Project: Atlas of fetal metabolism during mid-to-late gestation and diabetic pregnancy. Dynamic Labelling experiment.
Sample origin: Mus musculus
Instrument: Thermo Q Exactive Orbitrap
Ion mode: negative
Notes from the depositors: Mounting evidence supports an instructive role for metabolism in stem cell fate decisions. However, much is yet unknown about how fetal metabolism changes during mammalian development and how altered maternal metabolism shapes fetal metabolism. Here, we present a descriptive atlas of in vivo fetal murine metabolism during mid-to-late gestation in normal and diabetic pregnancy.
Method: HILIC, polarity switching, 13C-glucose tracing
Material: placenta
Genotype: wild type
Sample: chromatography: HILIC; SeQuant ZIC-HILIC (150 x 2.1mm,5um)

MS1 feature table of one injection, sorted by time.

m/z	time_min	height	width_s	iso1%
290.0283	0.21	3.7e4	93	-
206.9487	0.26	2.3e4	90	-
167.0524	0.43	2.5e4	40	-
119.9455	0.77	1.3e4	54	-
166.0472	0.88	2.2e4	37	-
224.0118	0.93	5.7e4	60	-
132.8664	0.93	1.6e4	73	-
312.9067	0.93	1.4e4	50	-
264.0046	0.93	8.8e3	47	-
196.0637	0.99	6.3e4	60	-
227.0557	0.99	3.3e4	60	-
316.8785	0.99	2.7e4	60	26
328.1670	0.99	1.3e4	57	-
134.8635	0.99	1.2e4	57	-
92.9266	0.99	1.2e4	40	-
167.8354	0.99	9.3e3	44	-
169.8324	0.99	9.3e3	47	-
94.9236	0.99	8.9e3	30	-
210.9304	1.05	2.6e4	60	-
329.9758	1.05	1.2e4	50	-
246.8970	1.05	1.0e4	57	-
246.0562	1.10	1.3e5	60	9
134.8932	1.10	2.5e4	60	-
226.0087	1.10	2.2e4	54	-
256.9120	1.10	1.4e4	54	-
338.8599	1.10	1.3e4	54	-
229.0528	1.10	1.1e4	64	-
180.9248	1.10	1.1e4	47	-
330.9179	1.10	8.1e3	37	-
286.9111	1.16	1.7e4	54	-
318.8756	1.16	1.2e4	57	-
208.9334	1.22	6.5e4	60	-
417.1785	1.22	1.9e4	64	38
288.9081	1.22	8.5e3	37	-
232.9236	1.27	5.6e4	67	-
114.9348	1.32	2.8e4	62	-
540.8294	1.38	8.0e3	30	-
436.0369	1.44	8.8e3	30	-
156.9427	1.49	9.5e3	70	-
338.8939	1.49	9.2e3	24	-
810.5265	1.65	1.9e5	9	-
309.1725	1.65	1.4e5	12	-
434.2365	1.65	1.4e5	22	-
786.5271	1.65	1.4e5	12	-
547.2814	1.65	8.7e4	15	-
555.2711	1.71	2.2e5	12	-
299.2580	1.71	2.1e5	12	-
251.2006	1.71	1.1e5	19	-
746.5105	1.71	1.0e5	12	56
295.2268	1.71	8.2e4	12	-
868.5670	1.76	2.1e5	9	44
846.5834	1.76	2.1e5	15	-
269.1388	1.76	2.0e5	9	-
792.5371	1.76	1.7e5	12	-
241.0710	1.76	1.3e5	19	-
223.0274	1.76	9.6e4	12	-
239.0589	1.76	9.3e4	19	-
766.5347	1.76	8.5e4	16	-
816.5363	1.76	8.2e4	12	-
249.1486	1.76	8.1e4	19	-
351.2178	1.76	6.4e4	19	-
386.1808	1.76	5.5e4	25	-
207.1377	1.76	3.6e4	19	-
253.1436	1.80	2.1e5	9	-
794.5528	1.80	1.9e5	12	39
213.1485	1.80	1.7e5	9	-
616.4693	1.80	1.2e5	12	40
310.2377	1.80	1.1e5	12	-
136.0471	1.80	5.9e4	22	-
848.5971	1.80	5.5e4	12	-
240.1426	1.80	3.6e4	19	-
184.0602	1.80	2.2e4	25	-
464.3130	1.86	2.2e5	12	-
155.1063	1.86	2.0e5	12	-
199.1329	1.86	8.0e4	29	-
308.2222	1.86	7.2e4	12	-
213.1120	1.86	6.8e4	19	-
324.2168	1.86	5.4e4	12	-
208.1332	1.86	4.1e4	12	-
363.2169	1.91	1.4e5	13	-
326.2327	1.91	1.1e5	15	-
156.1015	1.91	7.8e4	13	-
210.1488	1.91	6.1e4	15	-
151.0749	1.91	3.2e4	28	-
285.2063	1.96	1.5e5	9	-
185.1170	1.96	1.2e5	20	-
159.1012	1.96	1.1e5	16	-
381.2025	1.96	9.4e4	22	-
143.0699	1.96	9.0e4	23	-
141.0907	1.96	8.4e4	20	-
99.0437	1.96	7.4e4	29	-
155.0699	1.96	6.4e4	22	-
153.0908	1.96	4.5e4	16	-
271.1181	1.96	4.0e4	23	-
269.1023	1.96	3.7e4	41	-
167.1064	1.96	3.5e4	13	-
157.0856	2.01	2.2e5	13	-
257.1749	2.01	2.1e5	10	-
170.0809	2.01	1.8e5	13	-
215.0914	2.01	1.7e5	13	-
347.2216	2.01	1.6e5	20	-
226.1074	2.01	1.5e5	13	-
149.0594	2.01	1.4e5	16	-
165.0179	2.01	1.3e5	16	-
187.0963	2.01	1.3e5	13	-
183.1014	2.01	1.2e5	16	-
201.0756	2.01	1.1e5	16	-
211.1328	2.01	1.1e5	26	-
194.1174	2.01	1.1e5	16	-
185.0807	2.01	1.1e5	16	-
184.0968	2.01	1.1e5	10	-
187.1327	2.01	1.1e5	19	-
173.1169	2.01	1.0e5	16	-
169.1220	2.01	9.6e4	29	-
213.0759	2.01	8.4e4	16	-
127.0750	2.01	8.3e4	16	-
227.0914	2.01	7.2e4	20	-
125.0594	2.01	7.2e4	16	-
152.0702	2.01	7.2e4	13	-
365.2312	2.01	7.0e4	13	-
201.1122	2.01	6.9e4	13	-
169.0856	2.01	6.4e4	32	-
227.1278	2.01	6.1e4	20	-
139.0750	2.01	6.0e4	10	-
113.0594	2.01	5.5e4	75	-
197.0808	2.01	4.9e4	10	-
257.1385	2.01	4.8e4	16	-
243.0865	2.01	4.5e4	23	-
125.0957	2.01	4.5e4	20	-
229.0706	2.01	3.7e4	106	-
283.1179	2.01	3.5e4	16	-
186.0760	2.01	3.1e4	23	-
301.1288	2.01	3.0e4	16	-
145.1219	2.01	2.9e4	136	-
141.0543	2.01	2.8e4	39	-
163.0606	2.01	2.6e4	55	-
185.0443	2.01	2.5e4	65	-
111.0437	2.01	2.4e4	126	-
188.0915	2.07	1.8e5	36	-
142.0495	2.07	8.8e4	36	-
265.1185	2.07	8.1e4	20	-
187.0599	2.07	7.6e4	39	-
134.8932	2.07	5.2e4	32	-
208.0954	2.07	5.1e4	23	-
208.0597	2.07	3.8e4	16	-
189.0756	2.07	3.7e4	109	-
154.9459	2.13	2.2e5	94	-
194.9046	2.13	2.1e5	43	-
231.1338	2.13	1.9e5	26	-
206.0456	2.13	1.5e5	85	-
178.0496	2.13	1.4e5	29	-
215.0460	2.13	1.1e5	94	-
377.1409	2.13	8.4e4	94	-
137.0230	2.13	4.2e4	13	-
290.0283	2.13	3.9e4	68	-
209.0894	2.13	3.6e4	65	-
194.9386	2.13	3.3e4	126	-
171.0106	2.13	3.0e4	13	-
173.9560	2.13	2.9e4	84	-
193.0163	2.13	2.8e4	13	-
343.0621	2.13	2.0e4	68	-
174.9533	2.13	1.8e4	87	-
169.0128	2.13	1.6e4	13	-
292.8905	2.13	1.5e4	39	-
327.9839	2.13	1.3e4	33	-
83.9899	2.13	1.3e4	26	-
156.9427	2.13	1.3e4	71	-
358.1406	2.13	1.1e4	19	-
97.0280	2.18	2.7e4	19	-
225.1596	2.18	2.5e4	16	-
157.0603	2.18	2.4e4	113	-
96.9682	2.18	1.9e4	36	-
329.9760	2.18	1.2e4	22	-
144.0440	2.24	5.5e4	39	-
258.9673	2.24	3.7e4	13	-
126.0004	2.24	3.0e4	29	-
169.0603	2.24	2.7e4	55	-
226.0086	2.24	2.5e4	36	-
120.9950	2.24	1.6e4	110	-
255.0387	2.24	1.3e4	26	-
123.0437	2.24	1.3e4	87	-
146.0444	2.24	1.2e4	26	-
217.0707	2.24	1.1e4	39	-
246.0562	2.29	1.4e5	36	-
179.0100	2.29	4.4e4	13	-
203.0483	2.29	4.1e4	52	-
204.1229	2.29	3.8e4	26	-
387.9966	2.29	2.2e4	110	-
223.0271	2.29	2.2e4	110	-
178.0165	2.29	1.5e4	16	-
208.0960	2.29	1.2e4	42	-
208.9334	2.34	1.2e5	36	-
176.0373	2.34	1.1e5	52	9
232.9235	2.34	1.1e5	42	-
196.0638	2.34	6.9e4	39	-
224.0117	2.34	5.9e4	36	-
210.9304	2.34	5.1e4	36	-
248.0532	2.34	5.0e4	39	-
188.0340	2.34	4.9e4	35	-
286.9111	2.34	4.1e4	33	-
295.0813	2.34	3.3e4	55	-
227.0557	2.34	2.9e4	36	-
215.1277	2.34	2.8e4	36	-
417.1784	2.34	2.1e4	35	-
288.9080	2.34	2.0e4	29	-
233.9231	2.34	1.7e4	45	-
184.1079	2.34	1.5e4	71	-
275.1027	2.34	1.4e4	23	-
319.8981	2.34	1.4e4	103	-
234.9204	2.34	1.3e4	29	-
146.0266	2.34	1.2e4	32	-
171.9989	2.34	1.1e4	94	-
194.0812	2.34	1.1e4	78	-
318.8756	2.34	1.0e4	23	-
264.0045	2.34	9.9e3	13	-
121.0245	2.40	4.8e4	13	-
121.0235	2.40	4.6e4	17	-
121.0321	2.40	3.6e4	20	-
301.0742	2.40	2.5e4	45	-
263.0584	2.40	2.4e4	46	-
312.9069	2.40	1.8e4	32	-
121.0224	2.40	1.6e4	26	-
209.9330	2.40	1.3e4	26	-
338.8602	2.40	1.2e4	23	-
174.0217	2.40	1.1e4	33	-
207.1378	2.40	1.1e4	32	-
330.9181	2.40	9.6e3	23	-
321.8941	2.40	9.1e3	16	-
277.0587	2.45	6.9e4	23	-
109.0280	2.45	6.1e4	13	-
121.0327	2.45	3.4e4	29	-
316.8785	2.45	2.7e4	35	-
275.9343	2.45	2.4e4	113	-
245.0921	2.45	2.1e4	45	-
121.0340	2.45	1.5e4	23	-
200.1724	2.45	1.1e4	36	-
183.0650	2.51	4.8e4	20	-
132.8664	2.51	3.2e4	42	-
279.0558	2.51	2.2e4	19	-
217.0164	2.51	1.9e4	13	-
221.0807	2.51	1.1e4	49	-
125.0342	2.56	1.7e5	36	-
241.0819	2.56	4.8e4	33	-
125.8988	2.56	2.1e4	65	-
164.9824	2.56	2.0e4	45	-
118.0032	2.56	1.5e4	103	-
114.9348	2.62	4.4e4	193	-
188.0704	2.62	2.6e4	26	-
130.9297	2.62	2.3e4	87	-
337.8969	2.62	1.9e4	110	-
260.9282	2.62	1.9e4	107	-
134.8635	2.62	1.6e4	103	-
221.9348	2.62	1.1e4	62	-
264.9423	2.62	1.0e4	52	-
125.0229	2.62	9.2e3	23	-
121.0391	2.67	2.1e5	20	-
210.0066	2.67	5.9e4	33	-
133.0491	2.67	2.5e4	42	-
302.9270	2.67	2.4e4	106	-
380.8609	2.67	2.1e4	94	-
116.9330	2.67	2.0e4	93	-
239.9999	2.67	1.9e4	23	-
292.1909	2.67	1.5e4	90	-
197.0217	2.72	7.5e4	29	-
335.9009	2.72	1.9e4	113	-
281.9017	2.72	1.5e4	103	-
266.1504	2.72	1.2e4	84	-
396.8638	2.72	1.2e4	93	-
398.8715	2.72	1.2e4	58	-
469.0107	2.72	8.8e3	19	-
151.0498	2.78	1.0e5	23	-
276.9307	2.78	8.1e4	145	-
392.0302	2.78	3.5e4	110	-
440.8708	2.78	2.4e4	100	-
96.9587	2.78	2.2e4	32	-
299.9123	2.78	1.2e4	81	-
296.8758	2.78	1.2e4	65	-
264.1597	2.78	1.0e4	33	-
462.8530	2.78	9.9e3	49	-
163.9863	2.78	8.9e3	23	-
202.0497	2.83	1.2e5	19	-
188.0010	2.83	1.0e5	13	-
171.0649	2.83	9.1e4	23	-
222.0430	2.83	6.0e4	49	-
137.0342	2.83	5.9e4	42	-
124.9900	2.83	5.4e4	16	-
237.0904	2.83	3.6e4	59	-
279.9057	2.83	2.4e4	110	-
212.0221	2.83	1.5e4	29	-
231.0602	2.83	1.3e4	16	-
128.0703	2.83	1.0e4	39	-
329.8949	2.83	9.5e3	33	-
471.0077	2.83	9.0e3	39	-
171.9589	2.83	8.7e3	29	-
228.0502	2.89	6.5e4	26	-
144.0652	2.89	3.5e4	113	-
172.0601	2.89	2.0e4	106	-
147.0649	2.89	1.9e4	49	-
203.0184	2.89	1.4e4	19	-
208.0639	2.89	1.0e4	16	-
224.0916	2.89	9.5e3	42	-
336.8680	2.89	9.1e3	19	-
279.1340	2.89	9.1e3	23	-
177.0214	2.94	5.6e4	29	-
320.8944	2.94	5.0e4	120	-
113.0342	2.94	3.5e4	26	-
128.0161	2.94	3.3e4	35	-
169.0161	2.94	3.2e4	16	-
135.0283	2.94	2.7e4	13	-
134.9716	2.94	1.9e4	94	-
192.0323	2.94	1.9e4	58	-
360.8867	2.94	1.7e4	110	-
151.0057	2.94	1.6e4	45	-
277.1184	2.94	1.4e4	74	-
468.1022	2.94	1.4e4	49	-
301.1293	2.94	1.2e4	20	-
181.0607	2.94	1.1e4	29	-
177.0325	2.94	1.0e4	13	-
117.9272	2.94	9.4e3	32	-
283.0820	2.94	8.9e3	29	-
83.0237	3.00	2.2e5	22	-
133.9903	3.00	9.6e4	19	-
138.0546	3.00	8.6e4	49	-
280.9020	3.00	7.8e4	126	-
469.0987	3.00	5.1e4	74	-
252.0868	3.00	4.3e4	42	-
325.1064	3.00	4.1e4	52	-
251.1028	3.00	3.9e4	68	-
184.0602	3.00	3.1e4	39	-
126.0546	3.00	2.6e4	90	-
166.0454	3.00	2.5e4	45	-
158.0267	3.00	2.4e4	32	-
491.9891	3.00	2.3e4	120	-
116.9581	3.00	2.0e4	110	-
392.0674	3.00	1.8e4	45	-
232.1180	3.00	1.7e4	62	-
233.0114	3.00	1.7e4	23	-
140.9848	3.00	1.4e4	107	-
225.0757	3.00	1.3e4	35	-
284.0879	3.00	1.2e4	22	-
292.8905	3.00	1.2e4	13	-
224.0665	3.00	1.2e4	36	-
409.9784	3.00	1.2e4	74	-
209.0047	3.00	1.1e4	13	-
213.1232	3.00	1.1e4	29	-
407.1454	3.00	1.1e4	48	-
187.1075	3.05	1.4e5	39	9
227.0661	3.05	1.1e5	23	17
203.0008	3.05	6.4e4	16	-
400.0528	3.05	5.8e4	58	-
164.9851	3.05	4.2e4	16	-
163.0702	3.05	3.2e4	45	-
255.0877	3.05	2.6e4	36	-
262.0663	3.05	1.9e4	58	-
410.0405	3.05	1.8e4	110	-
292.1295	3.05	1.6e4	84	-
219.0799	3.05	1.6e4	62	-
210.0431	3.05	1.5e4	26	-
399.0567	3.05	1.5e4	51	-
200.0918	3.05	1.4e4	84	-
249.0484	3.05	1.4e4	13	-
218.1129	3.05	1.3e4	16	-
438.1536	3.05	1.1e4	16	-
278.9277	3.05	1.0e4	68	-
236.0918	3.05	1.0e4	22	-
160.9681	3.05	9.2e3	58	-
261.0430	3.10	1.5e5	29	10
336.8973	3.10	6.9e4	139	-
278.1137	3.10	5.0e4	36	-
358.8791	3.10	3.6e4	110	-
158.0444	3.10	2.6e4	39	-
226.0474	3.10	2.5e4	16	-
238.0862	3.10	2.1e4	26	-
222.0759	3.10	2.0e4	35	-
156.0110	3.10	1.9e4	103	-
181.0858	3.10	1.9e4	48	-
281.0883	3.10	1.8e4	23	-
145.0127	3.10	1.4e4	16	-
108.0440	3.10	1.4e4	87	-
167.0448	3.10	1.2e4	42	-
321.8941	3.10	1.1e4	29	-
155.0811	3.10	1.0e4	55	-
159.0285	3.10	9.6e3	16	-
217.1182	3.15	2.2e5	39	9
136.9900	3.15	9.7e4	22	-
149.0455	3.15	4.9e4	29	-
204.0325	3.15	2.4e4	48	-
267.1455	3.15	2.0e4	29	-
201.0869	3.15	1.9e4	58	-
321.0797	3.15	1.9e4	55	-
158.0597	3.15	1.7e4	16	-
114.0546	3.15	1.6e4	107	-
310.1150	3.15	1.5e4	29	-
186.0396	3.15	1.4e4	29	-
229.1433	3.15	1.1e4	22	-
258.1450	3.21	4.1e4	51	-
362.9978	3.21	2.2e4	29	-
265.0403	3.21	1.7e4	22	-
400.1204	3.21	1.7e4	35	-
232.9967	3.21	1.3e4	29	-
